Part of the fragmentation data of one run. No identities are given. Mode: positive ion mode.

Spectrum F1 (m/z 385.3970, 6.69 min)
# m/z,Height
109.1021,11.1
124.0301,12.5
133.0658,8.6
149.0935,13.0
151.0683,10.5
151.1468,9.9
163.0379,8.0
211.0872,8.8
222.9483,8.0
225.0781,10.1
226.9511,12.3
244.9352,9.5
255.2516,9.3
267.2722,8.6
279.1468,8.0
323.2484,14.2
324.1686,8.4
324.3264,100.0
325.0507,7.8
325.3285,41.0
326.3186,8.4
383.2442,12.1

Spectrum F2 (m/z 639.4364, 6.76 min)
# m/z,Height
189.1220,83.6
197.0781,58.9
277.1353,68.5
293.1605,63.0
302.9802,69.9
335.1382,69.9
353.1485,58.9
364.2196,64.4
365.2725,78.1
371.1919,58.9
420.8846,80.8
422.8139,90.4
433.8565,100.0
438.8327,76.7
454.8309,80.8
482.7853,69.9
485.0662,78.1
510.7724,74.0
538.2313,69.9
546.1091,78.1
554.1612,80.8
557.9766,71.2

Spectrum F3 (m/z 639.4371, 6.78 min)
# m/z,Height
221.1127,65.3
237.1031,68.0
239.1607,83.3
260.9427,81.9
293.2529,65.3
311.1901,68.0
319.1537,76.4
319.1893,70.8
329.2082,72.2
329.2804,79.2
335.1205,70.8
421.2527,65.3
434.8484,75.0
451.2902,69.4
453.3006,69.4
460.8316,69.4
472.8416,83.3
488.3511,100.0
518.7880,69.4
521.8159,65.3
524.8070,79.2
537.8120,70.8

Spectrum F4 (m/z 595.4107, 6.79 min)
# m/z,Height
158.9622,57.9
167.0597,46.5
203.0772,42.1
205.1272,41.2
241.9140,40.3
242.9210,41.2
267.1191,57.0
270.3109,100.0
285.1372,54.4
295.1372,51.8
301.0921,41.2
301.1361,41.2
310.1413,42.1
315.1629,64.0
335.1314,44.7
365.2654,41.2
376.3058,53.5
423.1952,46.5
455.2179,43.0
461.8618,38.6
478.3664,43.8
493.7845,40.3

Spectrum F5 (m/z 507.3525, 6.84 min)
# m/z,Height
185.0823,89.1
189.0537,81.3
209.0764,82.8
214.0117,79.7
237.0231,68.7
259.1997,68.7
270.3161,65.6
301.2127,76.5
307.1480,78.1
310.1269,68.7
317.1938,90.6
326.8829,67.2
348.8584,70.3
354.8725,75.0
371.1268,67.2
371.8787,84.4
373.1462,90.6
374.8012,76.5
401.2556,100.0
433.3179,71.9
459.1877,81.3
505.3178,81.3

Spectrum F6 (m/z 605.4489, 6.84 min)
# m/z,Height
194.9328,46.7
262.9072,43.0
301.1367,51.4
303.1154,49.5
332.9667,51.4
334.2404,100.0
335.2294,42.1
350.1718,48.6
359.2159,45.8
373.2385,52.4
388.8354,51.4
392.9038,60.7
416.2634,43.9
432.8292,61.7
433.2765,49.5
443.8123,51.4
491.7782,46.7
495.2488,45.8
500.2128,59.8
509.9273,53.3
535.1608,51.4
585.3354,45.8

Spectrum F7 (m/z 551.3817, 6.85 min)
# m/z,Height
146.1315,69.2
192.0760,59.0
211.0555,76.9
213.1830,70.5
230.9290,61.6
241.9264,74.4
264.9379,100.0
270.3138,59.0
292.1566,59.0
307.1519,62.8
339.1437,69.2
345.1256,85.9
347.2548,68.0
413.8109,62.8
417.8083,57.7
421.2446,53.9
429.2515,66.7
444.3286,57.7
473.3608,57.7
505.8017,68.0
531.3240,64.1
549.4030,57.7

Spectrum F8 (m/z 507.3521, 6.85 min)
# m/z,Height
112.0108,86.3
124.0457,89.4
127.0135,71.2
185.0907,74.2
192.1587,89.4
236.9284,74.2
287.9705,78.8
292.1906,71.2
292.8897,90.9
293.1302,81.8
320.1999,84.8
325.8945,78.8
344.9186,87.8
347.2585,74.2
356.8965,80.3
360.8552,89.4
379.1642,98.5
380.1143,77.2
391.2767,81.8
424.1538,75.7
491.3596,100.0
505.3558,72.7

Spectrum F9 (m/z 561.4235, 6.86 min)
# m/z,Height
104.1092,81.2
125.1008,54.1
142.9421,68.3
164.9749,58.8
170.0310,56.5
220.1106,57.7
223.0940,55.3
237.1061,60.0
247.1047,53.0
288.9237,61.2
291.2252,57.7
294.1807,58.8
301.1405,100.0
331.2661,51.8
339.1584,57.7
339.9762,58.8
362.9261,64.7
375.2873,57.7
377.2909,78.8
386.2461,83.5
444.5090,82.3
477.2397,61.2

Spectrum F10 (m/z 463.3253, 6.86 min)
# m/z,Height
119.0434,47.4
147.0061,67.4
249.1581,50.5
253.0846,60.0
261.0167,54.7
262.0434,68.4
265.8392,57.9
303.8854,56.8
310.9269,56.8
321.1550,63.1
324.8785,60.0
335.2152,52.6
336.8752,50.5
369.2739,51.6
376.2942,79.0
378.3160,49.5
381.2442,61.0
390.3207,80.0
403.2439,51.6
403.2825,55.8
405.2968,100.0
461.3311,98.9

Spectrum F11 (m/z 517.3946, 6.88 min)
# m/z,Height
107.9702,80.5
115.9650,88.3
140.9600,58.4
158.9624,64.9
181.1160,75.3
189.1088,57.2
207.0674,58.4
251.0815,100.0
271.0960,71.4
284.1403,68.8
301.2168,61.0
323.1593,67.5
338.8802,96.1
353.2630,57.2
363.9433,71.4
379.1414,64.9
392.8652,57.2
401.1170,70.1
439.7890,74.0
440.8247,58.4
451.1512,63.6
459.3081,90.9

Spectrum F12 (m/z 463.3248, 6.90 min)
# m/z,Height
107.9630,60.7
112.0489,50.5
168.1060,54.2
177.0891,47.7
182.0440,54.2
233.1211,49.5
234.9021,48.6
235.1340,43.9
253.1483,47.7
281.1359,57.0
293.1096,48.6
294.3154,100.0
302.9014,55.2
326.9306,44.8
337.1680,51.4
373.2896,55.2
392.2148,49.5
399.2938,60.7
405.2994,43.9
406.2956,56.1
420.2288,63.5
461.3219,47.7

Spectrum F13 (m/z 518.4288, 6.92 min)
# m/z,Height
104.1111,80.0
132.0941,97.2
133.9856,65.7
169.0927,77.2
176.0467,78.6
179.0645,84.3
193.1115,62.9
203.1394,72.9
267.2654,81.4
311.1442,100.0
323.2123,80.0
325.9301,64.3
354.7751,65.7
405.1761,61.5
421.7795,70.0
423.8420,88.6
431.3111,68.6
450.0434,85.8
460.3058,71.5
461.3226,61.5
498.3275,64.3
500.4088,81.4

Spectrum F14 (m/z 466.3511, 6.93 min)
# m/z,Height
107.9679,13.8
124.1187,15.3
133.0841,16.7
188.9169,19.0
205.9801,19.0
246.9293,14.3
261.1483,14.0
275.1806,14.3
293.8596,15.3
294.3136,100.0
295.3147,44.7
296.9552,18.5
297.2537,16.1
312.3300,14.6
319.3668,14.6
334.8652,16.4
371.7867,14.3
378.2614,16.9
392.3006,23.0
393.8631,14.3
420.8767,14.6
463.3042,23.5

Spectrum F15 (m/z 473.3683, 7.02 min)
# m/z,Height
169.0852,100.0
207.0711,72.1
223.0674,83.6
223.0912,93.4
238.1463,72.1
301.1200,100.0
307.1591,98.3
314.8417,73.8
315.0960,72.1
318.9265,72.1
325.2018,95.1
352.8403,91.8
359.8468,98.3
389.2680,73.8
390.8559,90.2
398.8124,98.3
411.1678,95.1
412.2500,90.2
412.4521,86.9
420.3427,90.2
420.4366,98.3
427.2708,72.1

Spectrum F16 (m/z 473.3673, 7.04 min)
# m/z,Height
125.0585,89.4
127.0225,50.7
162.9185,69.3
189.0156,74.7
197.0785,54.6
213.0755,53.4
223.0655,65.3
225.0782,74.7
226.1842,53.4
262.9333,64.0
271.1744,58.7
299.1270,56.0
304.2047,60.0
324.9180,66.7
353.8651,53.4
366.2703,72.0
394.2428,53.4
409.2045,72.0
418.1582,57.3
455.2052,73.3
457.3520,62.7
471.2718,100.0

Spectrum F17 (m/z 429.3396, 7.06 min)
# m/z,Height
133.9901,81.0
137.0553,47.6
139.0710,52.4
177.1653,85.7
189.0098,55.6
236.9128,46.0
241.0322,100.0
255.1018,57.1
257.1051,74.6
275.0418,84.1
292.8951,68.3
311.2950,87.3
312.3074,63.5
317.1051,58.7
335.1964,49.2
343.1388,76.2
355.2173,74.6
371.2570,61.9
394.2816,47.6
406.8681,65.1
411.2152,46.0

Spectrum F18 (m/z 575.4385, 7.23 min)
# m/z,Height
135.0520,63.5
159.0800,73.0
185.0770,79.4
193.0507,88.9
215.1078,85.7
233.9173,100.0
247.0075,73.0
263.1655,66.7
265.0608,73.0
267.1873,68.2
297.2468,85.7
314.9718,79.4
327.1061,79.4
333.2864,74.6
334.8834,74.6
370.8741,85.7
409.8445,73.0
435.3088,82.6
444.2527,88.9
487.8011,65.1
517.3969,79.4
573.4363,80.9

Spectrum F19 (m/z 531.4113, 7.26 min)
# m/z,Height
113.0981,100.0
123.1187,68.2
172.9578,60.6
178.0913,75.7
179.0700,80.3
181.0784,51.5
192.1339,59.1
197.1483,57.6
237.1417,80.3
262.9237,66.6
267.1161,62.1
277.1819,62.1
298.9480,68.2
319.2356,83.3
323.1411,53.0
334.9201,60.6
401.1565,63.6
405.2446,80.3
445.0547,68.2
471.3798,53.0
513.5251,63.6
524.5655,51.5

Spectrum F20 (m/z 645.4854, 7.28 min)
# m/z,Height
132.1010,88.8
141.0543,65.2
180.0833,82.0
205.0815,80.5
261.1516,84.7
288.9160,72.2
305.1633,61.1
306.9459,73.6
307.1866,57.0
354.8164,100.0
358.2021,59.7
362.8804,80.5
371.1577,75.0
386.8367,82.0
387.1499,72.2
389.2870,73.6
441.8315,70.8
497.9234,63.8
542.7939,65.2
600.5035,73.6
611.2758,70.8
626.8038,63.8

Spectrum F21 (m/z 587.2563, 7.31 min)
# m/z,Height
123.0391,61.4
164.0864,62.7
229.1780,73.5
230.9076,74.7
248.9726,71.1
261.1451,53.0
321.9435,60.2
332.2555,68.7
334.8907,61.4
387.1773,53.0
392.8527,55.4
455.2336,78.3
459.3158,54.2
461.3398,53.0
484.2151,65.0
500.2397,66.3
501.3442,51.8
511.1912,60.2
527.1880,56.6
543.2373,100.0
569.3737,72.3
584.3714,55.4

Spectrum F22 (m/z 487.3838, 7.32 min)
# m/z,Height
115.0709,42.4
133.9881,21.6
155.0646,25.6
203.0178,34.4
215.0265,23.2
229.0940,20.0
238.9301,32.8
252.9106,28.8
262.9593,32.8
312.9236,37.6
330.1263,27.2
345.8805,28.0
367.1974,100.0
369.1977,36.8
376.2790,25.6
379.2032,30.4
380.8676,27.2
393.8321,41.6
423.2160,39.2
482.6989,40.8
484.2436,35.2
485.1857,48.0

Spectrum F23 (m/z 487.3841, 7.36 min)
# m/z,Height
125.0987,63.6
158.9704,97.0
181.0839,68.2
237.1064,53.0
238.1433,69.7
249.1521,62.1
255.1184,78.8
282.9807,54.6
295.9689,59.1
300.9095,83.3
303.0952,75.7
313.1526,100.0
359.1488,93.9
365.1403,62.1
367.1885,66.7
368.2043,69.7
387.2406,92.4
389.7708,56.1
392.2816,62.1
419.1848,60.6
470.2704,54.6
485.3130,63.6

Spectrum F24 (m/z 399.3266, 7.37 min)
# m/z,Height
113.0960,96.6
124.0501,69.0
129.9823,94.8
149.1323,77.6
189.0210,100.0
206.9354,81.0
213.1422,58.6
243.0885,100.0
244.9227,55.2
287.1250,96.6
288.8661,67.2
295.1952,55.2
314.8767,48.3
317.1338,60.3
323.2376,72.4
327.1819,58.6
327.7977,75.8
328.3492,37.9
336.9006,62.1
371.8560,58.6
379.1757,86.2
379.2183,53.4

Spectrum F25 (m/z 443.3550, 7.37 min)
# m/z,Height
115.0750,77.4
153.0882,67.7
167.0751,69.3
189.0183,100.0
207.1301,66.1
220.9410,71.0
238.9668,96.8
262.1270,93.5
271.1743,91.9
307.2145,71.0
316.2024,74.2
319.2319,69.3
348.8847,79.0
352.8960,80.7
365.1131,93.5
383.2440,96.8
385.1867,72.6
402.1694,67.7
414.8559,66.1
427.1963,82.3
434.8317,61.3
441.2880,95.2

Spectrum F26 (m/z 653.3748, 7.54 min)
# m/z,Height
197.1319,27.8
226.9537,28.7
238.1708,34.5
339.2065,34.0
347.1982,27.8
372.2058,26.8
394.2033,27.8
422.2624,28.2
455.8594,26.3
485.2731,29.2
494.3509,30.1
501.2754,29.2
509.3350,26.3
575.3152,79.9
576.3179,69.4
577.3115,30.1
591.3568,52.2
593.3224,53.1
635.3326,100.0
636.3345,58.4
636.3823,40.2
637.3438,41.2

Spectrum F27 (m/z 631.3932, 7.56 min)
# m/z,Height
117.0678,37.0
131.0866,42.4
149.0957,100.0
170.1060,51.6
173.1332,36.7
175.0762,47.5
185.0981,44.0
185.1305,48.4
195.1182,44.0
197.1268,43.0
199.1073,43.7
199.1456,35.1
209.1302,46.2
211.1469,67.1
212.1532,42.1
223.1487,32.6
237.1647,45.3
263.1408,39.2
264.1478,40.8
276.1800,36.1
330.1835,36.4
553.3229,39.2

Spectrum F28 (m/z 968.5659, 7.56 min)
# m/z,Height
226.9598,7.1
334.2681,4.3
335.1271,4.9
335.1711,5.3
335.2596,5.8
337.1056,5.8
338.1032,4.4
338.1910,4.3
338.3082,6.5
340.2510,5.1
341.1657,4.4
419.3061,4.7
653.3436,100.0
653.4384,4.9
653.8488,43.4
654.0869,5.3
654.3486,41.8
654.8497,12.0
697.8221,4.4
831.1168,4.9
874.5105,5.6
896.2430,4.5

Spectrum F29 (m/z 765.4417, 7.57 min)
# m/z,Height
135.0057,12.9
135.0505,13.7
236.1262,11.8
285.1638,12.1
475.3845,12.1
521.2335,12.4
521.8517,12.1
525.7780,13.4
531.3271,12.4
545.2027,14.2
557.2953,15.3
575.3171,24.7
575.4252,15.3
593.3311,24.5
609.3825,12.9
635.3459,15.0
641.7143,15.8
653.3467,100.0
654.2537,14.0
654.3422,49.0
655.3531,16.6
685.6733,13.2

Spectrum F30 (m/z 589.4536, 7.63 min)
# m/z,Height
128.9540,63.7
209.0735,46.1
246.9479,57.8
277.1350,53.9
277.1861,59.8
285.1065,64.7
293.1400,44.1
327.1635,45.1
333.2733,100.0
334.2782,63.7
335.2802,55.9
354.8161,41.2
366.8869,43.1
370.8813,44.1
393.2903,40.2
421.2317,41.2
461.2582,41.2
476.1613,56.9
486.8342,42.1
514.2009,48.0
518.2751,41.2
587.3661,46.1

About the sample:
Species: Acropora yongei
Instrument: maXis
Method: C18 UPLC, positive ESI, maXis Q-TOF
Material: coral tissue extract
Extract: 70% methanol
Study: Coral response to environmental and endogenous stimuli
